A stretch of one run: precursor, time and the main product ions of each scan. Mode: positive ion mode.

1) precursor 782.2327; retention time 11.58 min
<peaks>
	226.953=100
	467.313=92
	780.321=87
	496.331=81
	409.273=72
	764.200=71
	438.290=68
	525.359=60
	764.536=51
	737.505=49
	780.132=48
	554.377=45
	265.964=44
	778.887=44
	771.524=43
	525.855=39
	612.414=38
	505.332=38
	780.548=37
	447.293=37
	753.918=36
	496.836=36
	753.718=35
	158.965=33
	780.728=33
	778.573=31
	679.464=31
</peaks>

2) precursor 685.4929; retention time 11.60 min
<peaks>
	447.297=100
	438.289=94
	679.468=88
	389.254=75
	409.270=70
	563.378=69
	380.250=65
	467.311=65
	621.421=62
	505.333=59
	525.359=59
	496.341=57
	667.793=55
	667.458=54
	226.953=48
	467.809=43
	438.794=43
	554.384=42
	351.227=41
</peaks>

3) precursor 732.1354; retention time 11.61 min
<peaks>
	687.143=100
	686.810=94
	687.479=74
	730.499=37
	687.812=36
	226.953=26
	730.167=25
	688.149=11
	158.968=7
	265.963=5
	90.977=4
	706.152=3
	688.485=3
	687.248=3
	362.928=2
	716.287=2
	715.689=2
	430.912=2
</peaks>

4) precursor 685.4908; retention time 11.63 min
<peaks>
	447.294=100
	679.465=99
	621.424=96
	496.330=95
	467.311=90
	438.289=90
	409.270=78
	380.247=75
	389.252=75
	505.338=73
	525.354=65
	563.374=59
	409.772=57
	351.224=52
	467.809=49
	496.833=48
	680.471=44
	438.792=44
</peaks>

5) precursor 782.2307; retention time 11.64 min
<peaks>
	496.336=100
	467.315=97
	438.291=96
	226.951=79
	525.355=79
	686.811=57
	753.906=56
	409.265=54
	447.295=54
	687.487=51
	525.862=49
	778.540=48
	467.817=48
	771.714=47
	679.465=46
	780.321=46
	389.253=46
	764.537=44
	780.537=44
	687.144=43
	771.530=42
	583.401=41
	778.861=40
	753.715=38
	496.838=37
</peaks>

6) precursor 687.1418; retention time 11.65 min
<peaks>
	687.142=100
	686.808=92
	687.477=66
	686.471=1
</peaks>

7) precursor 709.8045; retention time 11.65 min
<peaks>
	687.143=100
	686.808=89
	687.477=64
	687.812=33
	688.146=12
	706.488=6
	706.823=5
	706.154=4
	365.139=4
	688.482=4
	707.497=3
</peaks>

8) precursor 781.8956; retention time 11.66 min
<peaks>
	496.334=100
	467.311=82
	226.952=73
	686.804=72
	554.379=65
	380.250=63
	409.271=63
	780.126=63
	778.537=62
	583.390=60
	525.357=58
	779.193=58
	447.297=52
	265.962=49
	679.463=49
	438.292=48
	438.793=48
	771.520=46
	780.331=46
	778.197=45
	771.125=44
	525.856=42
	687.141=42
	467.814=41
	496.837=41
	778.645=41
	158.967=41
	687.481=40
	778.868=40
	753.917=37
</peaks>

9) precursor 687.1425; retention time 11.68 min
<peaks>
	687.142=100
	686.808=95
	687.477=64
	687.331=1
</peaks>

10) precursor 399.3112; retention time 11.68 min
<peaks>
	399.311=100
	129.989=14
	197.976=5
	90.977=4
	397.296=3
	265.968=2
</peaks>

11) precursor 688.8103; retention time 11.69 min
<peaks>
	687.142=100
	686.807=85
</peaks>

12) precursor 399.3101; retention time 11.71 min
<peaks>
	399.311=100
	129.988=21
	90.976=5
	265.957=3
</peaks>

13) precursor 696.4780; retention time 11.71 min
<peaks>
	696.475=100
	226.952=36
	158.965=13
	216.924=11
	467.312=8
	694.498=8
	447.298=7
	679.459=7
	218.922=6
	680.806=5
	389.258=5
	692.789=5
	621.422=5
	380.253=5
	496.341=4
	438.295=4
	313.201=4
	409.276=4
	175.131=4
	352.898=4
	438.798=4
	681.138=4
	380.737=4
	505.337=4
	680.478=3
	90.974=3
	117.092=3
	583.397=3
	186.126=3
	217.079=3
	681.485=3
	343.240=3
	693.481=3
</peaks>

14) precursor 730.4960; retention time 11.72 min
<peaks>
	687.141=100
	686.807=90
	687.479=58
	706.488=34
	706.158=33
	687.812=24
	730.499=23
	706.827=18
	226.952=13
	688.149=8
	707.159=8
	705.820=7
	705.485=5
	707.494=5
	158.964=4
	715.683=4
	710.245=4
	709.991=3
	265.965=3
	688.483=3
	362.934=3
	706.411=2
	727.456=2
	687.230=2
	709.746=2
</peaks>

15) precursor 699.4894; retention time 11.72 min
<peaks>
	226.953=100
	696.474=78
	696.142=46
	696.807=39
	158.965=28
	697.141=27
	362.928=13
	430.913=7
	697.474=7
	90.977=7
	696.414=4
	447.295=4
	505.334=4
	681.135=4
	294.940=4
	679.464=3
	496.332=3
	227.958=3
	697.813=3
	371.243=3
	621.411=3
	697.417=3
	438.301=3
	622.416=3
	438.794=2
	467.317=2
	682.143=2
	697.861=2
	409.267=2
	265.960=2
	680.803=2
	681.468=2
	563.373=2
</peaks>

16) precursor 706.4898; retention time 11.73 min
<peaks>
	687.142=100
	686.807=92
	687.475=55
	706.489=41
	687.811=21
	226.952=17
	688.145=8
	365.137=5
	158.965=3
</peaks>

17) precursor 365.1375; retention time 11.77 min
<peaks>
	365.137=100
	90.977=98
	158.965=64
	226.953=29
	243.099=4
	363.204=3
</peaks>

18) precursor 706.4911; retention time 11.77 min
<peaks>
	706.490=100
	687.143=71
	686.808=68
	687.477=44
	226.953=19
	687.810=18
	688.144=6
	365.139=6
	158.965=5
	362.928=2
	90.978=2
	688.481=2
</peaks>

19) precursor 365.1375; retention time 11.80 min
<peaks>
	90.977=100
	365.138=97
	158.966=68
	226.953=26
	243.101=5
	363.220=4
	158.940=3
</peaks>

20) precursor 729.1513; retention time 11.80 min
<peaks>
	706.155=100
	706.490=97
	706.825=67
	686.806=36
	707.158=34
	687.145=28
	687.481=18
	707.490=12
	687.815=8
	705.481=8
	226.951=6
	705.819=5
	158.964=5
	707.825=5
	709.996=4
	727.474=4
	709.742=4
	710.246=3
	265.965=3
	709.493=2
	708.165=2
	688.150=2
	711.150=2
</peaks>

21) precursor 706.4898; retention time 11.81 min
<peaks>
	706.490=100
	686.807=20
	687.143=20
	687.478=12
	226.952=10
	687.811=5
	158.964=3
	365.136=3
	688.144=1
	90.978=1
	438.290=1
	227.957=1
	362.928=1
	409.270=1
	389.250=1
	366.140=1
	496.335=1
	496.835=1
	563.378=1
</peaks>

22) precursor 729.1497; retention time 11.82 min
<peaks>
	706.489=100
	706.156=90
	706.823=56
	707.160=28
	687.140=15
	686.807=14
	707.494=13
	687.479=10
	226.950=4
	707.823=4
	687.813=4
	709.997=3
	709.739=3
	705.816=3
	709.499=3
	705.481=2
</peaks>

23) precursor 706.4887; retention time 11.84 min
<peaks>
	706.490=100
	686.807=8
	687.141=8
	226.952=6
	687.477=5
	687.809=2
	365.136=2
	158.965=2
	90.976=1
	688.144=1
	525.354=1
	389.253=1
	447.294=1
</peaks>

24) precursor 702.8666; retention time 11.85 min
<peaks>
	226.952=100
	158.964=28
	362.928=19
	365.136=10
	409.269=8
	496.332=7
	447.294=7
	467.811=7
	294.939=7
	438.289=6
	90.979=5
	380.249=5
	554.375=5
	467.311=5
	430.914=4
	679.461=4
	525.351=4
	680.470=4
	409.768=4
	621.423=4
	563.378=4
	496.828=4
	389.249=4
	265.963=3
	371.245=3
	157.105=3
	505.335=3
	554.875=3
</peaks>

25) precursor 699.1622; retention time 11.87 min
<peaks>
	226.953=100
	158.964=22
	696.475=17
	696.809=17
	696.139=16
	362.927=12
	525.353=8
	409.270=8
	447.293=7
	467.316=7
	438.291=7
	294.943=6
	351.227=6
	496.335=6
	505.338=5
	380.249=5
	90.977=5
	430.916=4
	563.378=4
	389.251=4
	679.461=4
	429.291=4
	554.884=3
	380.742=3
	697.149=3
	697.462=3
	117.090=3
	621.425=3
	612.424=3
	583.386=3
	371.243=3
	175.138=3
	554.372=3
	186.122=2
	496.836=2
	467.817=2
</peaks>

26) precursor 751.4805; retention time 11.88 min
<peaks>
	706.490=100
	706.154=75
	706.821=63
	707.161=30
	749.845=30
	749.508=29
	226.950=18
	707.498=14
	158.967=10
	707.831=6
	749.773=6
	735.897=5
	738.768=5
	736.698=5
	749.959=5
	687.146=4
	736.292=4
	736.096=4
	265.963=4
	748.849=4
	725.500=3
	736.511=3
	730.842=3
	705.811=3
	706.003=3
	725.835=3
	705.729=3
	706.308=3
	730.502=3
	735.266=3
	730.159=2
	731.505=2
	706.632=2
	741.889=2
	742.302=2
	430.918=2
</peaks>

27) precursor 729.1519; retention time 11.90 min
<peaks>
	706.489=100
	706.154=95
	706.824=67
	707.158=32
	707.491=12
	707.829=5
	709.742=2
	226.952=2
</peaks>

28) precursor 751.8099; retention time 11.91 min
<peaks>
	706.489=100
	706.156=87
	706.824=65
	707.160=34
	749.847=29
	749.514=22
	750.179=19
	707.492=16
	226.952=10
	707.824=9
	736.300=6
	736.098=4
	158.963=4
	736.697=3
	742.306=3
	749.980=3
	748.830=3
	748.097=3
	730.840=3
	706.048=2
	243.942=2
	706.344=2
	726.168=2
	265.962=2
	730.159=2
	730.509=2
	742.492=2
	736.901=2
</peaks>

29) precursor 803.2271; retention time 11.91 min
<peaks>
	783.879=100
	783.544=73
	784.212=57
	803.228=53
	784.547=29
	226.952=17
	784.882=11
	362.927=3
	800.540=3
	158.964=3
	800.954=3
	706.494=3
	800.746=3
	430.917=2
	800.357=2
	785.210=2
	801.141=2
</peaks>

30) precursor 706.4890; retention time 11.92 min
<peaks>
	706.489=100
	226.952=3
	687.141=1
	686.806=1
	158.965=1
	365.136=1
</peaks>

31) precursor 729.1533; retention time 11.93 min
<peaks>
	706.156=100
	706.490=97
	706.824=66
	707.159=29
	707.492=14
	707.828=5
</peaks>

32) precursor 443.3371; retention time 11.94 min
<peaks>
	443.337=100
	158.965=8
	129.989=5
	179.069=4
	107.969=4
	90.978=3
	441.324=3
</peaks>

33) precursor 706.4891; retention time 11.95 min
<peaks>
	706.489=100
	226.952=2
	158.965=1
	438.290=1
	409.269=1
</peaks>

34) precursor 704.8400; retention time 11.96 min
<peaks>
	226.952=100
	158.964=23
	362.928=15
	438.288=8
	467.313=8
	679.467=8
	365.135=8
	409.268=8
	430.915=8
	496.329=7
	90.977=7
	467.817=6
	505.337=6
	621.421=6
	389.253=6
	563.376=6
	701.147=6
	294.943=6
	525.350=5
	686.804=5
	701.291=5
	447.300=5
</peaks>

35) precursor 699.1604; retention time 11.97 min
<peaks>
	226.952=100
	158.965=28
	467.310=22
	438.290=22
	409.272=17
	380.247=17
	496.336=16
	362.926=16
	447.295=13
	389.253=12
	525.354=9
	430.918=9
	438.794=9
	117.091=9
	554.378=9
	90.977=8
	409.769=8
	157.104=7
	294.942=7
	496.834=7
	679.460=7
	467.815=6
	505.340=6
	175.133=6
	583.403=6
	227.955=5
	342.222=5
	380.749=5
	371.239=5
	322.204=5
	351.224=5
	313.198=5
	603.410=5
	621.418=4
	497.337=4
	331.211=4
</peaks>

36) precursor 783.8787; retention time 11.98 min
<peaks>
	783.878=100
	226.952=3
	706.152=2
	706.493=2
	706.824=1
	780.528=1
	243.942=1
	754.106=1
	782.285=1
	780.324=1
	496.327=1
	265.963=1
	771.521=1
	554.372=1
	782.048=1
	371.245=1
</peaks>

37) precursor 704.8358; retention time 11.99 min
<peaks>
	226.952=100
	158.964=22
	362.927=13
	365.136=10
	467.309=9
	679.463=8
	438.290=8
	447.292=8
	430.914=8
	409.268=7
	621.420=7
	701.141=6
	563.376=5
	505.336=5
	294.941=5
	90.977=5
	525.852=5
	389.251=4
	687.148=4
	496.330=4
	554.371=4
	409.771=4
	380.247=4
</peaks>

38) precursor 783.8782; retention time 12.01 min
<peaks>
	783.878=100
	226.952=3
	706.484=2
	706.152=2
	706.822=1
	158.967=1
	438.794=1
	265.962=1
	753.707=1
	409.266=1
	771.520=1
	243.942=1
	438.290=1
	496.337=1
	467.314=1
	754.118=1
	753.912=1
	90.976=1
	554.881=1
	780.527=1
	782.290=1
	780.332=1
	707.148=1
	771.718=1
	389.248=1
	781.533=1
	771.914=1
	525.354=1
	771.326=1
</peaks>

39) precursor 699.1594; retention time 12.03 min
<peaks>
	226.951=100
	158.965=28
	467.310=22
	438.289=20
	409.268=17
	496.332=15
	525.352=13
	447.294=12
	505.339=10
	362.927=10
	380.246=10
	409.770=9
	438.792=8
	389.251=8
	467.812=8
	554.372=7
	90.978=7
	157.103=7
	430.915=7
	563.375=7
	679.460=6
	351.226=6
	186.125=6
	525.859=6
	117.092=5
	496.835=5
	294.937=5
	621.422=5
	380.751=5
	583.395=5
	313.204=4
	175.134=4
	468.310=4
	612.416=4
	342.218=4
	487.328=3
</peaks>

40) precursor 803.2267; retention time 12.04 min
<peaks>
	803.224=100
	783.877=36
	783.540=27
	784.211=24
	784.545=11
	226.952=10
	800.537=4
	706.152=4
	784.884=4
	158.964=3
	800.744=3
	362.926=2
	800.937=2
	265.963=2
	800.338=2
	785.216=2
	706.493=2
	801.127=2
	792.346=2
	496.329=1
	294.936=1
	791.732=1
	784.114=1
	801.544=1
	554.371=1
	216.923=1
	438.288=1
	801.335=1
	430.909=1
	799.866=1
	458.300=1
	783.392=1
	783.644=1
</peaks>

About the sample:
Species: Homo sapiens
Mass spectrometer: impact
Preparation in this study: C18 reversed-phase UHPLC on a Bruker Maxis Impact, positive polarity LC-MS/MS. Solvent blanks, standard mixes and swab blanks run alongside samples.
Material: Stool
Method: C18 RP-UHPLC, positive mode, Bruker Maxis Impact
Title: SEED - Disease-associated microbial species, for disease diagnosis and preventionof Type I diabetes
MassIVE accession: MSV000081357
